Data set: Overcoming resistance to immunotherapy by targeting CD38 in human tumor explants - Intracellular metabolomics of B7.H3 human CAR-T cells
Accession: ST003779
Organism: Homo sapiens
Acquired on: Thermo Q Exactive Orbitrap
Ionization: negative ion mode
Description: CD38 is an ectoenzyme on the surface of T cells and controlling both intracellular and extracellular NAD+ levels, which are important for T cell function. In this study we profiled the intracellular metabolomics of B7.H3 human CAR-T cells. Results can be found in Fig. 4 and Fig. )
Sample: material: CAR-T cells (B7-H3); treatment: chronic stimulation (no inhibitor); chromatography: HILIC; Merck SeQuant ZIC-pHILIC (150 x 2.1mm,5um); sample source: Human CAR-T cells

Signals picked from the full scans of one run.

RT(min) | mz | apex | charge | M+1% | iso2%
9.25 | 153.019 | 4.7e5 | - | - | -
9.25 | 158.846 | 4.5e5 | - | - | -
9.25 | 84.951 | 4.4e5 | - | - | -
9.25 | 329.922 | 3.9e5 | - | - | -
9.25 | 141.019 | 3.5e5 | - | - | -
9.25 | 291.035 | 3.5e5 | - | - | -
9.25 | 137.035 | 2.9e5 | - | - | -
9.25 | 257.030 | 2.9e5 | - | - | -
9.25 | 228.051 | 2.6e5 | - | - | -
9.25 | 329.152 | 2.6e5 | - | - | -
9.25 | 186.040 | 2.4e5 | - | - | -
9.25 | 92.047 | 2.1e5 | - | - | -
9.25 | 197.056 | 2.1e5 | - | - | -
9.27 | 127.003 | 1.2e6 | 1 | 10 | -
9.27 | 145.020 | 5.8e5 | - | - | -
9.27 | 184.985 | 5.5e5 | - | - | -
9.27 | 215.019 | 4.5e5 | - | - | -
9.27 | 303.035 | 4.2e5 | - | - | -
9.27 | 182.988 | 3.2e5 | - | - | -
9.27 | 135.895 | 2.3e5 | - | - | -
9.27 | 194.906 | 1.9e5 | - | - | -
9.27 | 290.099 | 1.9e5 | - | - | -
9.29 | 208.985 | 1.3e6 | - | - | -
9.29 | 136.891 | 7.9e5 | - | - | -
9.29 | 199.036 | 6.7e5 | - | - | -
9.29 | 170.993 | 6.5e5 | - | - | -
9.29 | 346.056 | 6.1e5 | 1 | 38 | -
9.29 | 145.008 | 4.7e5 | - | - | -
9.29 | 390.981 | 4.7e5 | - | - | -
9.29 | 210.982 | 4.5e5 | - | - | -
9.29 | 205.035 | 3.7e5 | - | - | -
9.29 | 295.042 | 2.9e5 | - | - | -
9.29 | 236.987 | 2.6e5 | - | - | -
9.29 | 336.898 | 2.6e5 | - | - | -
9.29 | 363.056 | 2.5e5 | - | - | -
9.29 | 698.081 | 2.3e5 | - | - | -
9.29 | 375.057 | 2.0e5 | - | - | -
9.29 | 262.064 | 1.9e5 | - | - | -
9.31 | 395.083 | 3.7e5 | - | - | -
9.31 | 349.077 | 3.2e5 | - | - | -
